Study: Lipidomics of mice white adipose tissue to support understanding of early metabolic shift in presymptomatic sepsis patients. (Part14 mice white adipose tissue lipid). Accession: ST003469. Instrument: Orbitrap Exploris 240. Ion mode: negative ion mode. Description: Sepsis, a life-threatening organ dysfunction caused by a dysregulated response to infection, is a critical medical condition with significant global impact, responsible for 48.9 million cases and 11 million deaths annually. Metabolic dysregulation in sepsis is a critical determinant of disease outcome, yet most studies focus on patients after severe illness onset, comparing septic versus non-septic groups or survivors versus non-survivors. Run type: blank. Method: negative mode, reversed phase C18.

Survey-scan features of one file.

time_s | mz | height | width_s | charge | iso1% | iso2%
1263 | 530.867 | 1.1e5 | 7 | - | - | -
1263 | 832.834 | 9.5e4 | 5 | - | - | -
1263 | 724.809 | 8.2e4 | 8 | - | - | -
1263 | 1080.718 | 7.3e4 | 4 | - | - | -
1263 | 758.830 | 6.7e4 | 11 | - | - | -
1264 | 598.854 | 1.6e5 | 9 | - | - | -
1264 | 628.873 | 1.3e5 | 11 | - | - | -
1264 | 656.823 | 7.6e4 | 10 | - | - | -
1264 | 792.794 | 6.6e4 | 9 | - | - | -
1264 | 746.802 | 5.5e4 | 5 | - | - | -
1264 | 394.891 | 1.4e5 | 8 | - | - | -
1264 | 556.816 | 1.1e5 | 11 | - | - | -
1264 | 326.904 | 7.2e4 | 3 | - | - | -
1264 | 588.836 | 5.9e4 | 9 | - | - | -
1264 | 838.790 | 5.6e4 | 5 | - | - | -
1265 | 488.828 | 1.5e5 | 10 | - | - | -
1265 | 492.898 | 1.3e5 | 15 | - | - | -
1265 | 605.756 | 9.9e4 | 5 | - | - | -
1265 | 396.891 | 6.5e4 | 7 | - | - | -
1265 | 303.913 | 6.1e4 | 21 | - | - | -
1266 | 410.812 | 1.3e5 | 14 | - | - | -
1266 | 307.936 | 1.0e5 | 9 | - | - | -
1266 | 237.954 | 5.7e4 | 9 | - | - | -
1266 | 240.952 | 5.7e4 | 9 | - | - | -
1267 | 520.850 | 6.3e4 | 9 | - | - | -
1267 | 990.743 | 6.1e4 | 11 | - | - | -
1267 | 317.965 | 6.0e4 | 9 | - | - | -
1268 | 249.978 | 2.4e6 | 5 | 1 | 6 | -
1268 | 235.926 | 2.2e6 | 5 | 1 | 6 | -
1268 | 225.897 | 1.4e6 | 7 | 1 | 3 | 30
1268 | 239.949 | 1.3e6 | 7 | - | - | -
1268 | 205.988 | 4.8e5 | 4 | - | - | -
1268 | 241.946 | 4.1e5 | 7 | - | - | -
1268 | 420.841 | 3.5e5 | 11 | - | - | -
1268 | 304.869 | 1.4e5 | 5 | - | - | -
1268 | 247.983 | 1.2e5 | 7 | - | - | -
1268 | 416.846 | 1.1e5 | 11 | - | - | -
1268 | 252.927 | 1.1e5 | 22 | - | - | -
1268 | 266.968 | 8.5e4 | 7 | - | - | -
1268 | 531.755 | 5.6e4 | 9 | - | - | -
1269 | 424.911 | 1.7e5 | 12 | - | - | -
1269 | 774.808 | 6.7e4 | 19 | - | - | -
1269 | 576.863 | 1.8e5 | 18 | - | - | -
1269 | 452.862 | 5.9e4 | 9 | - | - | -
1270 | 352.853 | 6.7e5 | 3 | - | - | -
1270 | 469.781 | 6.6e5 | 3 | - | - | -
1270 | 660.708 | 5.7e5 | 3 | 1 | 22 | -
1270 | 557.834 | 4.6e5 | 5 | - | - | -
1270 | 500.784 | 4.1e5 | 5 | 1 | 15 | 37
1270 | 231.932 | 3.6e5 | 11 | - | - | -
1270 | 539.787 | 1.9e5 | 5 | - | - | -
1270 | 658.714 | 1.7e5 | 5 | - | - | -
1270 | 200.859 | 1.4e5 | 6 | - | - | -
1270 | 543.781 | 1.3e5 | 7 | - | - | -
1270 | 262.858 | 1.3e5 | 5 | - | - | -
1270 | 728.696 | 1.1e5 | 6 | - | - | -
1270 | 537.768 | 9.4e4 | 5 | - | - | -
1270 | 350.858 | 9.3e4 | 5 | - | - | -
1270 | 204.980 | 8.7e4 | 11 | - | - | -
1270 | 252.917 | 8.3e4 | 7 | - | - | -
1270 | 465.786 | 8.1e4 | 7 | - | - | -
1270 | 235.827 | 7.7e4 | 8 | - | - | -
1270 | 498.788 | 7.4e4 | 9 | - | - | -
1270 | 262.956 | 6.1e4 | 11 | - | - | -
1270 | 390.871 | 5.7e4 | 7 | - | - | -
1270 | 796.684 | 5.6e4 | 8 | - | - | -
1270 | 348.859 | 5.6e4 | 6 | - | - | -
1271 | 508.876 | 2.3e5 | 20 | - | - | -
1271 | 272.959 | 1.3e5 | 22 | 1 | 31 | -
1271 | 356.923 | 1.0e5 | 19 | 1 | 24 | -
1271 | 650.807 | 7.1e4 | 11 | - | - | -
1271 | 690.843 | 5.8e4 | 13 | - | - | -
1272 | 618.786 | 1.3e5 | 15 | - | - | -
1272 | 366.905 | 1.1e5 | 7 | - | - | -
1272 | 482.811 | 9.0e4 | 5 | - | - | -
1272 | 550.799 | 8.0e4 | 5 | - | - | -
1272 | 225.799 | 7.1e4 | 9 | - | - | -
1272 | 342.824 | 5.6e4 | 11 | - | - | -
1273 | 316.887 | 6.7e4 | 26 | - | - | -
1274 | 638.833 | 1.8e5 | 21 | - | - | -
1274 | 554.869 | 1.0e5 | 21 | - | - | -
1274 | 592.837 | 7.3e4 | 13 | - | - | -
1274 | 514.833 | 7.0e4 | 18 | - | - | -
1274 | 582.820 | 6.6e4 | 13 | - | - | -
1274 | 722.795 | 6.6e4 | 13 | - | - | -
1274 | 524.850 | 6.1e4 | 17 | - | - | -
1275 | 706.820 | 1.1e5 | 17 | - | - | -
1277 | 290.934 | 6.8e4 | 30 | - | - | -
1277 | 486.881 | 1.0e5 | 26 | 1 | 30 | -
1277 | 622.856 | 8.6e4 | 15 | - | - | -
1277 | 654.807 | 6.4e4 | 20 | - | - | -
1279 | 768.791 | 8.1e4 | 19 | - | - | -
1280 | 616.840 | 7.5e4 | 22 | - | - | -
1280 | 644.790 | 6.8e4 | 28 | - | - | -
1280 | 628.810 | 5.8e4 | 13 | - | - | -
1285 | 560.822 | 5.6e4 | 17 | - | - | -
1314 | 307.936 | 5.7e4 | 5 | - | - | -
